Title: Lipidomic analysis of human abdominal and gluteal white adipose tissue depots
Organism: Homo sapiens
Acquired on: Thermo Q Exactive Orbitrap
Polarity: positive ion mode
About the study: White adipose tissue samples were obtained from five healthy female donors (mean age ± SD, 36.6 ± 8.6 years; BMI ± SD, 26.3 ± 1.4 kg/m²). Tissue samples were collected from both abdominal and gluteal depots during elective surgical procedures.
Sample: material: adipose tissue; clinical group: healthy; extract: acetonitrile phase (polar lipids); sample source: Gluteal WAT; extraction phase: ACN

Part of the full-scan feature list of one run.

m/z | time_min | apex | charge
341.2330 | 17.92 | 6.7e4 | -
424.8985 | 17.92 | 6.2e4 | -
255.1961 | 17.92 | 6.0e4 | -
281.2117 | 17.92 | 5.8e4 | -
891.7858 | 17.92 | 5.4e4 | -
752.6780 | 17.97 | 1.1e5 | -
502.4116 | 17.97 | 6.7e4 | -
541.4518 | 17.97 | 6.1e4 | -
894.7560 | 18.01 | 1.2e5 | -
899.7124 | 18.01 | 1.0e5 | 1
921.3144 | 18.01 | 6.3e4 | -
572.8487 | 18.06 | 5.9e4 | -
328.2573 | 18.06 | 4.6e4 | -
779.6974 | 18.10 | 5.5e4 | -
372.0670 | 18.10 | 5.1e4 | -
408.2312 | 18.15 | 5.5e4 | -
295.2128 | 18.15 | 5.1e4 | -
659.5154 | 18.19 | 4.6e4 | -
757.6336 | 18.24 | 9.4e4 | -
481.2857 | 18.24 | 5.2e4 | -
470.3338 | 18.29 | 4.6e4 | -
916.2672 | 18.33 | 2.2e5 | 1
783.6498 | 18.33 | 1.3e5 | -
778.6938 | 18.33 | 1.3e5 | -
724.9685 | 18.38 | 4.9e4 | -
804.7101 | 18.42 | 7.7e4 | -
809.6658 | 18.42 | 6.6e4 | -
714.4710 | 18.42 | 6.2e4 | -
429.8445 | 18.47 | 4.7e4 | -
896.7979 | 18.56 | 4.6e4 | -
849.6964 | 18.60 | 5.1e5 | 1
766.6937 | 18.60 | 4.2e5 | 1
771.6491 | 18.60 | 3.6e5 | 1
846.7501 | 18.60 | 1.5e5 | -
865.6699 | 18.60 | 1.2e5 | 1
896.7587 | 18.60 | 6.3e4 | -
281.2119 | 18.60 | 4.3e4 | -
839.6540 | 18.65 | 1.6e5 | 1
426.8429 | 18.69 | 5.5e4 | -
446.3488 | 18.69 | 4.8e4 | -
792.7096 | 18.74 | 5.6e5 | 1
875.7123 | 18.74 | 4.6e5 | 1
797.6651 | 18.74 | 4.5e5 | 1
845.7446 | 18.74 | 3.5e5 | -
922.7730 | 18.74 | 9.5e4 | -
813.6405 | 18.74 | 8.1e4 | -
927.7289 | 18.74 | 7.9e4 | -
356.3896 | 18.74 | 5.7e4 | -
740.6780 | 18.78 | 2.6e5 | 1
745.6334 | 18.78 | 2.1e5 | 1
891.6858 | 18.78 | 1.0e5 | 1
952.7772 | 18.83 | 2.8e5 | 2
270.3162 | 18.83 | 5.2e4 | -
333.3354 | 18.83 | 5.1e4 | -
372.1670 | 18.87 | 5.4e4 | -
901.7277 | 18.92 | 4.9e5 | 1
917.7016 | 18.92 | 1.2e5 | 1
894.7564 | 18.96 | 7.2e4 | -
575.8491 | 18.96 | 5.0e4 | -
561.1110 | 19.00 | 7.7e4 | -
755.6967 | 19.00 | 7.3e4 | -
588.5539 | 19.00 | 5.1e4 | -
688.5230 | 19.00 | 4.9e4 | -
307.1906 | 19.00 | 4.3e4 | -
862.7521 | 19.05 | 6.7e4 | -
298.2464 | 19.05 | 5.8e4 | -
635.8813 | 19.05 | 5.3e4 | -
362.2910 | 19.05 | 5.0e4 | -
522.3860 | 19.05 | 4.8e4 | -
781.7127 | 19.09 | 1.4e5 | -
825.7750 | 19.09 | 6.3e4 | -
476.3308 | 19.09 | 5.9e4 | -
400.8286 | 19.09 | 5.0e4 | -
272.2227 | 19.09 | 4.6e4 | -
920.7706 | 19.14 | 1.1e5 | -
925.7280 | 19.14 | 9.9e4 | -
714.4710 | 19.14 | 5.7e4 | -
427.2464 | 19.14 | 5.0e4 | -
445.9721 | 19.14 | 4.9e4 | -
407.2843 | 19.14 | 4.6e4 | -
1142.3707 | 19.18 | 3.5e5 | 1
845.8013 | 19.18 | 5.6e4 | -
532.8830 | 19.18 | 5.3e4 | -
832.7410 | 19.23 | 1.3e5 | 1
837.6952 | 19.23 | 1.0e5 | -
659.4836 | 19.23 | 6.4e4 | -
374.0638 | 19.23 | 4.8e4 | -
575.1263 | 19.27 | 5.2e4 | -
989.7863 | 19.31 | 3.3e5 | 2
754.6933 | 19.31 | 1.5e5 | -
759.6489 | 19.31 | 1.3e5 | -
858.7574 | 19.31 | 6.3e4 | -
293.1739 | 19.31 | 5.4e4 | -
371.8855 | 19.31 | 5.1e4 | -
838.7024 | 19.36 | 5.8e4 | -
672.5273 | 19.36 | 4.9e4 | -
780.7094 | 19.40 | 2.8e5 | -
785.6648 | 19.40 | 2.7e5 | 1
806.7252 | 19.45 | 2.7e5 | 1
811.6812 | 19.45 | 2.5e5 | 1
922.7883 | 19.45 | 1.9e5 | 1
927.7438 | 19.45 | 1.8e5 | 1
955.7598 | 19.45 | 6.3e4 | -
427.2466 | 19.45 | 5.8e4 | -
950.8046 | 19.49 | 6.7e4 | -
818.7817 | 19.54 | 5.8e4 | -
541.4517 | 19.54 | 5.8e4 | -
255.1961 | 19.54 | 5.5e4 | -
365.2783 | 19.54 | 5.5e4 | -
619.3532 | 19.54 | 4.9e4 | -
267.2326 | 19.54 | 4.3e4 | -
514.8769 | 19.58 | 8.7e4 | -
774.2753 | 19.58 | 6.5e4 | -
307.1904 | 19.58 | 5.7e4 | -
895.7046 | 19.63 | 1.2e5 | -
924.7898 | 19.63 | 1.2e5 | -
372.1670 | 19.63 | 6.2e4 | -
841.6693 | 19.67 | 2.8e5 | 1
356.3894 | 19.67 | 5.8e4 | -
414.1841 | 19.67 | 5.6e4 | -
255.9787 | 19.67 | 5.5e4 | -
446.3486 | 19.67 | 5.1e4 | -
683.6025 | 19.71 | 1.2e5 | 1
721.5549 | 19.71 | 1.1e5 | -
531.4094 | 19.71 | 5.7e4 | -
867.6851 | 19.76 | 5.8e5 | 1
919.7171 | 19.76 | 4.5e5 | 1
1026.7954 | 19.76 | 3.8e5 | 2
815.6543 | 19.76 | 1.8e5 | -
926.8193 | 19.76 | 1.6e5 | 1
282.2798 | 19.76 | 5.9e4 | -
476.3308 | 19.76 | 5.8e4 | -
582.8640 | 19.76 | 5.6e4 | -
400.8285 | 19.76 | 5.3e4 | -
448.3515 | 19.76 | 5.1e4 | -
312.2536 | 19.85 | 6.2e4 | -
479.1078 | 19.85 | 5.4e4 | -
699.7980 | 19.85 | 5.3e4 | -
406.9536 | 19.85 | 5.2e4 | -
488.9568 | 19.85 | 5.1e4 | -
894.8113 | 19.85 | 5.1e4 | -
313.0977 | 19.85 | 4.9e4 | -
325.2378 | 19.85 | 4.7e4 | -
359.2055 | 19.85 | 4.5e4 | -
768.7094 | 19.89 | 5.1e5 | 1
893.7011 | 19.89 | 5.1e5 | 1
295.2126 | 19.89 | 5.9e4 | -
359.8596 | 19.89 | 5.5e4 | -
773.6647 | 19.94 | 4.3e5 | 1
252.0508 | 19.94 | 6.5e4 | -
330.2645 | 19.94 | 5.9e4 | -
300.2175 | 19.94 | 5.5e4 | -
446.8889 | 19.98 | 1.2e5 | -
251.1642 | 19.98 | 5.0e4 | -
421.8896 | 20.03 | 4.8e4 | -
922.7880 | 20.07 | 2.5e5 | -
927.7438 | 20.07 | 2.1e5 | 1
601.4723 | 20.11 | 6.1e4 | -
613.5612 | 20.11 | 5.5e4 | -
834.7563 | 20.16 | 3.8e5 | 1
886.7891 | 20.16 | 1.4e5 | -
891.7432 | 20.16 | 1.3e5 | -
1063.8051 | 20.20 | 3.6e5 | 2
839.7120 | 20.20 | 3.0e5 | -
593.5996 | 20.20 | 6.4e4 | -
553.4612 | 20.25 | 6.3e4 | -
635.8815 | 20.25 | 5.2e4 | -
255.1961 | 20.25 | 5.1e4 | -
439.3161 | 20.25 | 5.1e4 | -
737.5562 | 20.29 | 3.9e5 | 1
860.7721 | 20.29 | 2.7e5 | 1
865.7273 | 20.29 | 2.4e5 | 1
732.6008 | 20.29 | 2.0e5 | -
453.1670 | 20.29 | 5.3e4 | -
615.4575 | 20.34 | 5.9e4 | -
281.2119 | 20.34 | 5.0e4 | -
683.6028 | 20.38 | 5.5e4 | -
891.7855 | 20.38 | 5.4e4 | -
478.1794 | 20.38 | 4.9e4 | -
924.8038 | 20.42 | 2.9e5 | 1
929.7592 | 20.42 | 2.6e5 | 1
840.7158 | 20.42 | 1.7e5 | -
371.8855 | 20.42 | 4.6e4 | -
269.1754 | 20.47 | 5.7e4 | -
575.1270 | 20.47 | 5.6e4 | -
570.4382 | 20.47 | 5.4e4 | -
752.7922 | 20.47 | 5.4e4 | -
782.7248 | 20.51 | 3.3e5 | 1
898.7887 | 20.51 | 3.1e5 | 1
787.6797 | 20.51 | 2.9e5 | 1
903.7437 | 20.51 | 2.7e5 | -
808.7404 | 20.56 | 4.2e5 | 1
813.6959 | 20.56 | 3.7e5 | 1
829.6705 | 20.56 | 6.3e4 | -
774.2752 | 20.56 | 6.0e4 | -
421.8894 | 20.56 | 5.5e4 | -
699.5977 | 20.60 | 5.8e4 | -
1100.8146 | 20.65 | 2.5e5 | 2
973.7462 | 20.65 | 9.2e4 | -
261.0930 | 20.65 | 6.3e4 | -
356.3893 | 20.65 | 5.4e4 | -
928.8337 | 20.69 | 3.3e5 | 1
670.5636 | 20.69 | 6.3e4 | -
307.1907 | 20.69 | 6.1e4 | -
818.7826 | 20.69 | 5.6e4 | -
313.0977 | 20.69 | 4.9e4 | -
298.2464 | 20.74 | 6.1e4 | -
672.5273 | 20.74 | 5.8e4 | -
845.8019 | 20.74 | 5.5e4 | -
531.4088 | 20.74 | 5.3e4 | -
549.4887 | 20.74 | 5.1e4 | -
363.2940 | 20.74 | 5.0e4 | -
601.5245 | 20.78 | 7.0e4 | -
688.5226 | 20.78 | 5.5e4 | -
903.8177 | 20.83 | 4.4e5 | 1
926.8179 | 20.83 | 2.6e5 | 1
931.7737 | 20.83 | 1.7e5 | 1
947.7303 | 20.83 | 1.5e5 | -
516.3920 | 20.83 | 7.5e4 | -
415.1068 | 20.83 | 5.7e4 | -
843.6846 | 20.87 | 3.7e5 | 1
769.5278 | 20.87 | 2.8e5 | 1
764.5736 | 20.87 | 1.5e5 | -
295.2126 | 20.87 | 6.4e4 | -
372.1671 | 20.87 | 6.3e4 | -
417.3020 | 20.87 | 6.1e4 | -
751.5141 | 20.92 | 8.4e4 | -
396.9076 | 20.92 | 5.1e4 | -
730.5855 | 20.96 | 4.3e5 | 1
713.5579 | 20.96 | 1.9e5 | 1
303.1586 | 21.01 | 4.4e4 | -
888.8035 | 21.05 | 2.2e5 | 1
1137.8240 | 21.05 | 2.2e5 | 2
893.7591 | 21.05 | 2.0e5 | 1
648.4641 | 21.05 | 6.3e4 | -
270.3162 | 21.05 | 5.3e4 | -
280.2358 | 21.05 | 4.7e4 | -
817.6705 | 21.10 | 9.7e4 | -
261.0930 | 21.14 | 5.6e4 | -
752.7918 | 21.14 | 5.4e4 | -
271.1895 | 21.18 | 6.4e4 | -
862.7880 | 21.23 | 4.4e5 | 1
867.7438 | 21.23 | 3.9e5 | 1
833.2437 | 21.23 | 5.5e4 | -
883.7154 | 21.23 | 5.4e4 | -
335.2211 | 21.27 | 5.0e4 | -
714.4709 | 21.27 | 4.8e4 | -
687.2035 | 21.32 | 6.1e4 | -
657.5875 | 21.36 | 5.4e4 | -
836.7722 | 21.41 | 3.6e5 | 1
841.7276 | 21.41 | 3.2e5 | 1
1177.8329 | 21.41 | 1.6e5 | -
1174.8347 | 21.45 | 1.8e5 | 2
688.5229 | 21.45 | 5.4e4 | -
356.2893 | 21.49 | 5.7e4 | -
550.2194 | 21.49 | 4.8e4 | -
450.3590 | 21.54 | 7.0e4 | -
307.1909 | 21.54 | 5.8e4 | -
313.0980 | 21.54 | 5.7e4 | -
575.1265 | 21.54 | 4.7e4 | -
930.8493 | 21.58 | 3.1e5 | 1
926.8185 | 21.58 | 8.0e4 | -
855.8302 | 21.58 | 6.4e4 | -
319.2255 | 21.58 | 5.2e4 | -
504.3215 | 21.58 | 5.2e4 | -
497.8322 | 21.58 | 5.2e4 | -
290.8673 | 21.58 | 5.1e4 | -
328.2571 | 21.58 | 5.0e4 | -
810.7559 | 21.63 | 4.1e5 | 1
815.7115 | 21.63 | 3.1e5 | 1
928.8348 | 21.63 | 2.4e5 | 1
933.7905 | 21.63 | 1.7e5 | 1
306.2433 | 21.67 | 6.3e4 | -
439.3158 | 21.72 | 7.4e4 | -
263.1648 | 21.72 | 5.4e4 | -
416.3549 | 21.72 | 5.1e4 | -
479.1077 | 21.72 | 4.9e4 | -
263.0820 | 21.72 | 4.7e4 | -
905.8335 | 21.76 | 4.0e5 | -
949.7461 | 21.76 | 1.3e5 | -
577.5204 | 21.76 | 9.6e4 | -
476.3310 | 21.76 | 6.5e4 | -
274.2747 | 21.76 | 5.8e4 | -
356.3894 | 21.76 | 5.5e4 | -
837.7382 | 21.76 | 5.3e4 | -
294.2412 | 21.76 | 5.2e4 | -
255.9787 | 21.76 | 4.9e4 | -
311.1275 | 21.76 | 4.6e4 | -
894.8113 | 21.80 | 6.5e4 | -
303.1584 | 21.85 | 4.8e4 | -
684.6148 | 21.89 | 5.1e4 | -
271.1160 | 21.94 | 5.6e4 | -
371.8855 | 21.94 | 5.4e4 | -
489.8772 | 21.94 | 4.7e4 | -
871.7165 | 21.98 | 4.2e5 | 1
337.2169 | 21.98 | 5.1e4 | -
761.2219 | 21.98 | 4.7e4 | -
687.2037 | 22.03 | 5.5e4 | -
531.4095 | 22.03 | 5.1e4 | -
537.1678 | 22.07 | 5.6e4 | -
688.5231 | 22.07 | 4.7e4 | -
326.2333 | 22.07 | 4.4e4 | -
373.2960 | 22.07 | 4.2e4 | -
864.8040 | 22.11 | 1.2e5 | -
448.3516 | 22.11 | 5.5e4 | -
726.6256 | 22.11 | 4.7e4 | -
281.2119 | 22.11 | 4.7e4 | -
461.3284 | 22.16 | 6.4e4 | -
270.3162 | 22.16 | 5.4e4 | -
418.3498 | 22.20 | 4.8e4 | -
436.8586 | 22.20 | 4.7e4 | -
698.5944 | 22.25 | 6.4e4 | -
657.5874 | 22.25 | 5.3e4 | -
481.2852 | 22.25 | 5.2e4 | -
890.8194 | 22.29 | 1.6e5 | 1
895.7752 | 22.29 | 1.4e5 | -
319.2254 | 22.29 | 4.9e4 | -
263.0822 | 22.34 | 5.5e4 | -
282.2799 | 22.34 | 5.4e4 | -
565.8204 | 22.34 | 5.2e4 | -
363.1724 | 22.34 | 5.1e4 | -
518.4339 | 22.38 | 4.7e4 | -
838.7875 | 22.43 | 1.4e5 | 1
843.7434 | 22.43 | 1.3e5 | 1
415.1069 | 22.43 | 5.1e4 | -
554.4640 | 22.43 | 4.5e4 | -
869.7590 | 22.47 | 9.7e4 | -
381.2258 | 22.47 | 5.3e4 | -
300.2177 | 22.47 | 4.8e4 | -
414.1843 | 22.47 | 4.6e4 | -
930.8511 | 22.51 | 1.5e5 | 1
935.8071 | 22.51 | 1.4e5 | -
593.4431 | 22.51 | 4.8e4 | -
368.8724 | 22.51 | 4.7e4 | -
372.0669 | 22.51 | 4.5e4 | -
390.3227 | 22.56 | 5.3e4 | -
356.2894 | 22.56 | 4.2e4 | -
255.9788 | 22.60 | 4.8e4 | -
659.5157 | 22.65 | 6.1e4 | -
729.5214 | 22.65 | 5.2e4 | -
454.8667 | 22.65 | 4.7e4 | -
476.9064 | 22.65 | 3.9e4 | -
356.3894 | 22.69 | 5.3e4 | -
271.1161 | 22.69 | 4.2e4 | -
531.4095 | 22.74 | 6.6e4 | -
420.9691 | 22.74 | 5.1e4 | -
925.7636 | 22.78 | 1.3e5 | -
255.1962 | 22.78 | 5.2e4 | -
329.3615 | 22.82 | 5.6e4 | -
820.7406 | 22.87 | 4.8e4 | -
627.2379 | 22.87 | 4.3e4 | -
908.7900 | 22.87 | 4.3e4 | -
672.5269 | 22.91 | 6.2e4 | -
774.2755 | 22.96 | 5.1e4 | -
255.9786 | 22.96 | 5.1e4 | -
899.7480 | 23.00 | 8.2e4 | 1
886.7714 | 23.00 | 4.6e4 | -
409.3732 | 23.05 | 4.5e4 | -
532.8832 | 23.09 | 5.5e4 | -
556.9445 | 23.09 | 4.8e4 | -
683.6033 | 23.09 | 4.7e4 | -
571.4291 | 23.13 | 4.5e4 | -
593.4434 | 23.18 | 5.7e4 | -
335.2213 | 23.18 | 5.5e4 | -
289.1784 | 23.18 | 5.4e4 | -
504.3216 | 23.18 | 5.3e4 | -
830.8090 | 23.18 | 4.4e4 | -
263.1649 | 23.22 | 5.8e4 | -
408.9191 | 23.22 | 5.2e4 | -
337.2166 | 23.22 | 4.9e4 | -
675.4163 | 23.22 | 4.3e4 | -
852.8027 | 23.27 | 2.7e5 | 1
857.7587 | 23.27 | 2.2e5 | 1
465.3627 | 23.27 | 5.2e4 | -
280.2359 | 23.27 | 4.9e4 | -
908.7927 | 23.27 | 4.9e4 | -
729.5204 | 23.27 | 4.9e4 | -
577.5205 | 23.27 | 4.5e4 | -
303.2901 | 23.27 | 4.3e4 | -
436.8589 | 23.31 | 6.0e4 | -
582.8638 | 23.31 | 5.2e4 | -
415.1068 | 23.31 | 5.2e4 | -
837.7384 | 23.31 | 4.9e4 | -
281.2119 | 23.31 | 4.9e4 | -
575.1267 | 23.31 | 4.2e4 | -
879.7477 | 23.36 | 6.7e4 | -
335.2569 | 23.36 | 5.5e4 | -
558.5111 | 23.36 | 5.4e4 | -
672.7790 | 23.36 | 4.5e4 | -
761.2222 | 23.40 | 5.0e4 | -
396.9077 | 23.49 | 5.6e4 | -
296.2309 | 23.54 | 6.0e4 | -
426.2192 | 23.58 | 5.6e4 | -
328.2572 | 23.58 | 5.1e4 | -
532.4412 | 23.58 | 3.9e4 | -
295.2127 | 23.63 | 5.4e4 | -
528.9136 | 23.63 | 5.2e4 | -
325.2379 | 23.63 | 5.1e4 | -
627.2372 | 23.63 | 4.9e4 | -
891.7860 | 23.67 | 6.4e4 | -
